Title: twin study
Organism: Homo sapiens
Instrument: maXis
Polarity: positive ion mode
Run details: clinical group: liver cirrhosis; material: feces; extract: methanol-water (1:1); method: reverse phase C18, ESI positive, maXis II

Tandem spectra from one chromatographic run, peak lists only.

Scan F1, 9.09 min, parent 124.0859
mz_values: [82.066, 124.086]
intensity_values: [3, 100]

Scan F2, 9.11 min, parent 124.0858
mz_values: [83.058, 84.053, 124.086]
intensity_values: [6, 3, 100]

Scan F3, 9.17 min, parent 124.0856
mz_values: [83.064, 124.085]
intensity_values: [5, 100]

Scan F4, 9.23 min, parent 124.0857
mz_values: [123.073, 123.095, 124.038, 124.087]
intensity_values: [5, 3, 14, 100]

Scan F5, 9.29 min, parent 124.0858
mz_values: [83.061, 124.085]
intensity_values: [7, 100]

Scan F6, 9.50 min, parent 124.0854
mz_values: [80.052, 83.058, 124.086]
intensity_values: [4, 5, 100]

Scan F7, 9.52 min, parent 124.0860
mz_values: [123.053, 123.083, 123.849, 124.038, 124.086]
intensity_values: [2, 6, 1, 13, 100]

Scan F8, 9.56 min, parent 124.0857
mz_values: [83.060, 84.041, 124.085]
intensity_values: [6, 9, 100]

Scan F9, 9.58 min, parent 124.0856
mz_values: [83.063, 124.085]
intensity_values: [3, 100]

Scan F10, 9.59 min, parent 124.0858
mz_values: [123.056, 123.074, 123.092, 124.035, 124.086]
intensity_values: [3, 7, 11, 12, 100]

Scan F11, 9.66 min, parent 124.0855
mz_values: [97.008, 98.008, 124.086]
intensity_values: [6, 4, 100]

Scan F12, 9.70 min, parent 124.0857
mz_values: [97.007, 124.085]
intensity_values: [5, 100]

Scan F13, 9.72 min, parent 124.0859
mz_values: [88.003, 124.085]
intensity_values: [4, 100]

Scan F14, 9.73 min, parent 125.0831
mz_values: [82.066, 83.060, 84.059, 97.008, 125.080]
intensity_values: [10, 14, 29, 14, 100]

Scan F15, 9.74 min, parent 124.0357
mz_values: [123.042, 123.089, 124.037, 124.086]
intensity_values: [5, 19, 15, 100]

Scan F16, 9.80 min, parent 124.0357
mz_values: [123.075, 123.964, 124.036, 124.086]
intensity_values: [3, 2, 15, 100]

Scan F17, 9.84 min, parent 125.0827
mz_values: [84.945, 125.079]
intensity_values: [9, 100]

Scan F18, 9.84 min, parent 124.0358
mz_values: [84.053, 124.037]
intensity_values: [35, 100]

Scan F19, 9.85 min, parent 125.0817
mz_values: [123.924, 124.035, 124.087, 125.084]
intensity_values: [6, 24, 100, 59]

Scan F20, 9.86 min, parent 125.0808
mz_values: [83.059, 84.074, 97.065, 107.061, 109.056, 125.084]
intensity_values: [12, 14, 8, 8, 6, 100]

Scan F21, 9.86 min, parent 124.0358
mz_values: [83.061, 84.056, 124.034]
intensity_values: [100, 53, 75]

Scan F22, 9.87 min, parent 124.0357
mz_values: [123.092, 123.962, 124.034, 124.086]
intensity_values: [3, 5, 23, 100]

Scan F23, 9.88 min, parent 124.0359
mz_values: [83.059, 84.057, 124.033]
intensity_values: [19, 20, 100]

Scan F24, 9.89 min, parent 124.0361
mz_values: [83.057]
intensity_values: [100]

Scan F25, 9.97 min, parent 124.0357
mz_values: [123.093, 123.967, 124.034, 124.085]
intensity_values: [20, 5, 11, 100]

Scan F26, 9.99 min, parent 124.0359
mz_values: [83.061, 124.032]
intensity_values: [65, 100]
